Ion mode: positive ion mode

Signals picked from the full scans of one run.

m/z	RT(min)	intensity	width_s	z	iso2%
110.007	0.31	2.6e5	2	-	-
128.017	0.31	2.0e5	2	-	-
130.085	0.32	2.2e5	1	1	-
223.023	0.33	2.4e5	1	-	-
206.886	0.33	3.4e5	1	-	-
122.924	0.33	2.3e5	1	-	-
290.846	0.33	1.5e5	1	-	-
494.810	0.33	1.1e5	1	-	-
426.824	0.33	1.1e5	1	-	-
190.911	0.33	1.0e5	1	-	-
251.029	0.34	2.0e5	1	-	-
201.931	0.34	1.9e5	1	-	-
175.119	0.35	8.4e5	2	1	-
222.028	0.35	1.7e5	2	-	-
364.904	0.35	1.4e5	1	-	-
104.106	0.35	1.2e6	2	1	-
184.072	0.36	1.8e6	1	1	1
162.111	0.36	1.5e6	2	1	-
291.129	0.36	1.7e5	1	-	-
130.048	0.36	2.7e5	2	1	-
489.117	0.36	1.5e5	2	1	2
118.086	0.37	6.1e5	2	1	-
98.983	0.37	1.6e5	3	-	-
203.148	0.37	1.1e5	2	-	-
132.076	0.38	1.8e6	1	1	-
427.096	0.38	1.6e5	2	1	12
287.242	0.38	1.5e5	1	-	-
264.118	0.38	1.4e5	2	1	2
134.116	0.38	1.3e5	2	1	-
144.101	0.39	1.1e6	1	1	-
160.131	0.40	1.1e5	1	1	-
204.123	0.41	9.3e5	2	1	1
177.957	0.42	1.5e5	9	-	-
214.917	0.52	1.2e6	1	-	-
84.958	0.52	1.1e6	1	-	-
298.040	0.52	1.1e5	1	-	-
169.037	0.55	4.3e5	2	-	-
219.017	0.55	1.5e5	2	1	-
174.992	0.55	1.4e5	3	1	-
204.123	0.56	8.4e5	2	1	1
123.056	0.57	1.2e6	2	1	-
133.031	0.58	1.3e5	2	-	-
137.048	0.60	3.9e6	3	-	-
138.047	0.60	4.1e5	3	-	-
159.027	0.60	1.8e5	4	-	-
119.035	0.60	1.3e5	3	-	-
220.999	0.60	1.7e5	3	1	-
137.317	0.60	1.1e5	3	-	-
153.041	0.68	5.3e5	3	1	-
348.070	0.68	2.0e5	4	1	2
267.059	0.84	1.4e5	5	1	-
136.076	0.86	2.8e5	4	-	-
165.054	0.86	2.2e5	4	1	-
182.081	0.86	1.7e5	4	1	-
123.044	0.87	1.2e5	4	1	1
214.917	1.02	1.2e6	1	-	-
84.958	1.02	1.1e6	1	1	-
186.922	1.02	2.6e5	1	-	-
344.876	1.02	2.3e5	2	-	-
298.042	1.02	1.2e5	1	1	-
232.927	1.02	1.2e5	1	-	-
152.058	1.47	4.4e5	5	-	-
291.070	1.47	4.8e5	8	1	1
137.047	1.48	1.4e6	6	1	-
559.150	1.48	6.4e5	5	1	3
307.044	1.48	1.2e5	8	-	-
214.917	1.52	1.2e6	1	-	-
84.959	1.52	1.1e6	1	-	-
186.922	1.52	2.5e5	1	-	-
232.927	1.52	1.2e5	1	-	-
298.042	1.52	1.2e5	1	1	-
143.998	1.74	1.4e5	52	-	-
120.082	1.90	2.7e6	3	1	-
166.086	1.90	5.6e5	3	1	1
103.055	1.91	5.6e5	3	1	-
320.096	1.93	2.4e5	2	1	-
376.101	2.01	1.5e5	2	1	-
214.917	2.02	1.1e6	1	-	-
84.959	2.02	1.0e6	1	-	-
186.922	2.02	2.2e5	2	-	-
344.876	2.02	2.0e5	3	-	-
232.928	2.02	1.1e5	2	-	-
152.057	2.05	1.4e5	2	1	-
172.073	2.10	4.6e5	2	-	-
128.046	2.10	1.1e5	2	-	-
217.104	2.11	1.5e5	3	-	-
217.107	2.12	1.2e5	2	-	-
384.116	2.14	1.3e5	2	1	2
232.154	2.22	1.8e5	2	1	-
365.213	2.23	2.1e5	2	2	-
331.072	2.26	3.8e5	2	1	2
185.012	2.26	1.4e5	2	1	-
226.037	2.26	1.1e5	3	1	-
298.097	2.30	1.2e5	2	1	4
261.130	2.30	1.0e5	2	1	-
188.071	2.33	1.9e6	2	1	1
146.060	2.33	2.7e5	2	1	-
144.081	2.33	1.5e5	1	1	-
118.066	2.33	1.4e5	2	1	-
305.158	2.44	1.4e5	2	1	-
214.917	2.52	1.2e6	1	1	-
84.959	2.52	1.0e6	1	-	-
186.922	2.52	2.4e5	2	-	-
344.876	2.52	2.2e5	1	-	-
232.928	2.52	1.1e5	2	-	-
510.585	2.53	1.4e5	2	3	-
349.184	2.56	2.7e5	2	1	1
327.200	2.56	1.2e5	2	1	-
710.084	2.60	2.9e5	2	-	-
660.779	2.60	2.3e5	2	-	-
710.226	2.60	2.1e5	2	-	-
660.917	2.60	2.1e5	2	-	-
770.732	2.60	2.1e5	2	1	-
828.091	2.60	2.0e5	2	1	-
660.633	2.60	1.8e5	2	1	-
770.573	2.60	1.6e5	2	3	-
679.072	2.60	1.5e5	3	-	-
661.064	2.60	1.4e5	2	-	-
828.427	2.60	1.4e5	2	-	-
827.923	2.60	1.4e5	2	3	-
679.212	2.60	1.3e5	2	-	-
710.367	2.60	1.3e5	2	-	-
771.073	2.60	1.2e5	2	-	-
792.079	2.60	1.1e5	2	1	-
678.926	2.60	1.1e5	2	-	-
578.307	2.60	1.1e5	2	-	-
578.435	2.60	1.0e5	2	-	-
709.942	2.61	2.8e5	2	-	-
828.255	2.61	2.0e5	3	-	-
709.797	2.61	1.9e5	2	1	-
652.806	2.61	1.2e5	2	2	-
316.212	2.61	2.7e5	2	1	2
393.208	2.66	3.2e5	2	1	2
388.253	2.67	2.3e5	2	1	2
371.226	2.67	1.1e5	2	-	-
758.973	2.70	2.8e5	2	1	-
777.886	2.70	2.5e5	2	1	-
758.775	2.70	2.3e5	3	1	-
778.136	2.70	2.1e5	2	1	-
759.176	2.70	2.1e5	2	-	-
777.635	2.70	1.4e5	2	1	-
948.467	2.70	1.3e5	2	-	-
759.379	2.70	1.3e5	2	-	-
948.215	2.70	1.1e5	2	2	-
778.386	2.70	1.1e5	2	-	-
282.171	2.74	3.8e5	2	1	1
432.282	2.75	3.7e5	2	1	2
437.235	2.75	3.5e5	2	1	2
476.309	2.84	4.0e5	2	1	2
481.261	2.84	2.9e5	2	1	2
565.603	2.86	1.1e5	2	3	-
525.291	2.91	2.0e5	2	1	4
520.332	2.92	2.6e5	2	1	4
564.358	2.97	2.3e5	2	1	-
569.316	2.97	1.3e5	2	1	4
441.181	2.98	4.0e5	2	1	32
214.917	3.02	1.2e6	1	-	-
84.959	3.02	1.0e6	1	-	-
186.922	3.02	2.2e5	1	-	-
344.876	3.02	2.1e5	2	-	-
232.928	3.02	1.1e5	1	-	-
608.385	3.04	1.5e5	2	1	4
268.190	3.08	1.2e5	2	1	-
423.171	3.23	1.6e5	2	1	32
425.193	3.40	5.5e6	2	-	-
427.188	3.40	3.7e6	2	1	6
426.190	3.40	2.4e6	2	-	-
447.171	3.40	7.4e5	3	1	32
425.396	3.40	7.1e5	2	1	22
871.349	3.40	5.9e5	2	1	75
425.559	3.40	2.6e5	2	1	25
425.665	3.40	1.8e5	2	-	-
426.672	3.40	1.2e5	2	-	-
411.172	3.45	2.1e5	1	1	30
214.918	3.52	1.1e6	1	-	-
84.959	3.52	9.8e5	1	-	-
186.922	3.52	2.1e5	2	-	-
344.876	3.52	2.0e5	2	-	-
232.928	3.52	1.1e5	3	-	-
233.077	3.62	1.2e5	3	1	-
125.986	3.70	1.8e5	35	-	-
761.915	3.77	1.0e5	2	1	-
585.365	3.94	1.0e5	2	-	-
584.122	3.94	1.0e5	2	-	-
595.128	3.95	1.3e5	2	-	-
596.367	3.95	1.2e5	2	-	-
606.136	3.96	1.4e5	2	-	-
607.376	3.96	1.4e5	2	-	-
607.124	3.96	1.1e5	2	2	-
605.886	3.96	1.1e5	2	2	-
617.142	3.97	1.9e5	2	-	-
618.378	3.97	1.5e5	3	1	-
616.893	3.97	1.4e5	2	2	-
618.131	3.97	1.3e5	2	2	-
629.387	3.97	2.0e5	2	1	-
628.149	3.98	2.2e5	2	-	-
627.899	3.98	1.6e5	2	2	-
639.157	3.98	2.6e5	2	-	-
640.395	3.98	2.0e5	2	-	-
638.908	3.98	1.7e5	2	2	-
640.142	3.98	1.5e5	2	2	-
650.161	3.99	2.7e5	2	-	-
651.402	3.99	2.2e5	2	-	-
649.911	3.99	1.9e5	2	2	-
651.153	3.99	1.7e5	2	2	-
524.728	3.99	1.3e5	2	-	-
524.530	3.99	1.1e5	2	-	-
652.644	4.00	1.1e5	2	-	-
661.169	4.00	2.8e5	2	-	-
662.406	4.00	2.6e5	2	1	-
660.917	4.00	2.0e5	2	2	-
533.530	4.00	1.9e5	2	-	-
662.158	4.00	1.8e5	2	2	-
533.332	4.00	1.7e5	2	-	-
875.540	4.00	1.5e5	2	1	60
532.548	4.00	1.3e5	3	-	-
663.651	4.00	1.3e5	2	-	-
534.524	4.00	1.1e5	2	-	-
875.879	4.00	1.1e5	2	-	-
534.324	4.00	1.1e5	2	-	-
661.673	4.00	1.0e5	2	-	-
672.178	4.01	3.3e5	2	-	-
673.411	4.01	2.9e5	2	1	-
542.338	4.01	2.6e5	2	-	-
671.925	4.01	2.2e5	2	2	-
673.167	4.01	2.1e5	2	2	-
542.138	4.01	2.0e5	2	-	-
542.539	4.01	1.8e5	2	-	-
541.348	4.01	1.8e5	2	-	-
543.330	4.01	1.6e5	2	-	-
541.548	4.01	1.4e5	2	-	-
674.657	4.01	1.3e5	2	-	-
889.887	4.01	1.2e5	2	3	-
543.130	4.01	1.2e5	3	-	-
541.148	4.01	1.2e5	2	-	-
672.678	4.01	1.2e5	2	-	-
214.917	4.01	1.1e6	1	-	-
84.958	4.01	9.6e5	1	-	-
683.184	4.02	3.4e5	2	-	-
551.143	4.02	3.1e5	2	1	-
684.419	4.02	2.9e5	2	-	-
550.940	4.02	2.5e5	2	1	-
550.153	4.02	2.3e5	2	-	-
684.169	4.02	2.2e5	2	2	-
682.929	4.02	2.0e5	2	2	-
551.344	4.02	1.8e5	2	-	-
549.951	4.02	1.7e5	2	-	-
550.354	4.02	1.7e5	2	-	-
683.685	4.02	1.3e5	2	-	-
904.556	4.02	1.1e5	2	3	-
547.736	4.02	1.0e5	2	-	-
559.948	4.03	3.5e5	2	-	-
694.191	4.03	3.5e5	1	-	-
558.957	4.03	2.9e5	2	-	-
695.426	4.03	2.9e5	2	-	-
559.748	4.03	2.8e5	2	-	-
693.937	4.03	2.2e5	2	2	-
560.151	4.03	2.2e5	2	-	-
560.944	4.03	2.2e5	2	-	-
695.177	4.03	2.1e5	2	2	-
558.758	4.03	1.8e5	2	-	-
560.743	4.03	1.7e5	2	-	-
694.689	4.03	1.3e5	2	-	-
919.233	4.03	1.2e5	2	3	-
695.929	4.03	1.1e5	2	-	-
685.412	4.03	1.1e5	2	2	-
556.543	4.03	1.1e5	2	-	-
696.674	4.03	1.5e5	2	-	-
696.417	4.03	1.2e5	2	2	-
569.158	4.03	1.2e5	2	-	-
935.897	4.03	1.1e5	2	-	-
565.147	4.03	1.0e5	1	-	-
568.753	4.04	4.2e5	2	-	-
705.196	4.04	3.4e5	2	-	-
568.555	4.04	3.4e5	2	-	-
567.765	4.04	3.1e5	2	-	-
706.434	4.04	3.1e5	2	-	-
568.956	4.04	3.0e5	2	-	-
569.747	4.04	2.6e5	2	-	-
567.967	4.04	2.2e5	2	-	-
567.561	4.04	2.1e5	2	-	-
706.182	4.04	2.1e5	2	2	-
569.547	4.04	2.1e5	2	-	-
704.942	4.04	2.0e5	2	2	-
569.953	4.04	1.8e5	2	-	-
565.347	4.04	1.3e5	2	-	-
705.697	4.04	1.3e5	2	-	-
933.909	4.04	1.1e5	2	3	-
564.357	4.04	1.1e5	2	-	-
706.935	4.04	1.0e5	2	2	-
577.559	4.04	5.1e5	2	-	-
576.568	4.04	3.6e5	2	-	-
577.362	4.04	3.6e5	2	-	-
716.202	4.04	3.6e5	2	-	-
577.764	4.04	3.2e5	2	-	-
576.773	4.04	2.9e5	2	-	-
717.441	4.04	2.8e5	2	-	-
576.369	4.04	2.6e5	2	-	-
578.356	4.04	2.3e5	2	-	-
715.951	4.04	2.2e5	2	2	-
717.190	4.04	2.0e5	2	2	-
577.963	4.04	1.5e5	2	-	-
574.152	4.04	1.4e5	2	-	-
573.162	4.04	1.4e5	2	-	-
716.707	4.04	1.3e5	2	-	-
579.538	4.04	1.2e5	2	-	-
576.969	4.04	1.2e5	2	-	-
717.945	4.04	1.0e5	1	-	-
572.956	4.04	1.0e5	1	-	-
585.573	4.05	2.9e5	2	-	-
578.553	4.05	2.8e5	3	-	-
586.763	4.05	1.6e5	2	-	-
727.705	4.05	1.4e5	3	-	-
718.683	4.05	1.4e5	2	-	-
582.754	4.05	1.2e5	2	-	-
582.169	4.05	1.2e5	2	-	-
718.935	4.05	1.0e5	2	-	-
586.365	4.05	5.8e5	2	-	-
585.375	4.05	4.6e5	2	-	-
586.166	4.05	3.9e5	2	-	-
586.564	4.05	3.8e5	2	-	-
727.208	4.05	3.5e5	2	-	-
587.357	4.05	3.4e5	2	-	-
728.445	4.05	2.8e5	2	-	-
585.177	4.05	2.8e5	2	-	-
587.159	4.05	2.5e5	2	-	-
726.955	4.05	2.1e5	2	2	-
728.197	4.05	2.0e5	2	2	-
582.961	4.05	1.6e5	2	-	-
581.970	4.05	1.5e5	2	-	-
729.694	4.05	1.4e5	2	-	-
588.141	4.05	1.2e5	2	1	39
728.944	4.05	1.1e5	2	-	-
729.936	4.05	1.1e5	2	-	-
587.764	4.05	1.0e5	2	-	-
595.168	4.06	6.2e5	2	1	-
594.180	4.06	4.9e5	2	-	-
594.969	4.06	4.5e5	2	1	-
595.368	4.06	4.2e5	2	1	-
594.380	4.06	3.4e5	2	-	-
738.216	4.06	2.9e5	2	-	-
739.454	4.06	2.9e5	2	-	-
593.980	4.06	2.6e5	2	-	-
595.569	4.06	2.0e5	2	-	-
739.199	4.06	1.9e5	2	2	-
737.960	4.06	1.8e5	2	2	-
594.580	4.06	1.7e5	2	-	-
591.766	4.06	1.6e5	2	-	-
740.692	4.06	1.3e5	2	-	-
597.347	4.06	1.1e5	2	-	-
739.955	4.06	1.1e5	2	-	-
602.985	4.06	4.3e5	2	-	-
603.184	4.06	3.7e5	2	-	-
749.222	4.06	2.8e5	2	-	-
748.966	4.06	1.6e5	2	2	-
750.211	4.06	1.6e5	2	2	-
599.578	4.06	1.6e5	2	-	-
603.384	4.06	1.6e5	2	-	-
600.564	4.06	1.4e5	2	-	-
596.947	4.06	1.3e5	2	1	41
749.719	4.06	1.1e5	2	-	-
583.959	4.06	1.1e5	2	-	-
603.976	4.07	5.9e5	2	1	-
603.775	4.07	4.5e5	2	-	-
604.177	4.07	3.9e5	2	-	-
602.782	4.07	3.0e5	2	-	-
605.171	4.07	2.6e5	2	-	-
750.456	4.07	2.4e5	2	-	-
604.771	4.07	2.4e5	2	-	-
613.180	4.07	2.0e5	2	-	-
592.764	4.07	1.2e5	1	-	-
605.748	4.07	1.1e5	2	1	39
594.770	4.07	1.1e5	3	-	-
612.780	4.07	5.6e5	2	1	-
611.791	4.07	4.5e5	2	-	-
612.982	4.07	4.1e5	2	-	-
612.580	4.07	3.8e5	2	-	-
611.993	4.07	3.5e5	2	-	-
760.226	4.07	2.8e5	2	-	-
611.589	4.07	2.8e5	2	-	-
613.978	4.07	2.3e5	2	-	-
613.574	4.07	2.3e5	2	-	-
761.466	4.07	2.1e5	2	-	-
612.190	4.07	1.8e5	2	-	-
608.381	4.07	1.6e5	2	-	-
761.217	4.07	1.5e5	2	2	-
609.372	4.07	1.5e5	2	-	-
759.976	4.07	1.4e5	2	2	-
760.730	4.07	1.1e5	2	-	-
609.576	4.07	1.1e5	1	-	-
598.168	4.07	1.1e5	2	-	-
762.707	4.07	1.0e5	2	-	-
621.588	4.08	5.7e5	2	-	-
620.599	4.08	4.7e5	2	-	-
621.384	4.08	4.0e5	2	1	-
621.784	4.08	3.9e5	2	-	-
622.580	4.08	3.1e5	2	-	-
620.395	4.08	2.7e5	2	-	-
622.782	4.08	2.6e5	2	-	-
771.232	4.08	2.4e5	2	2	-
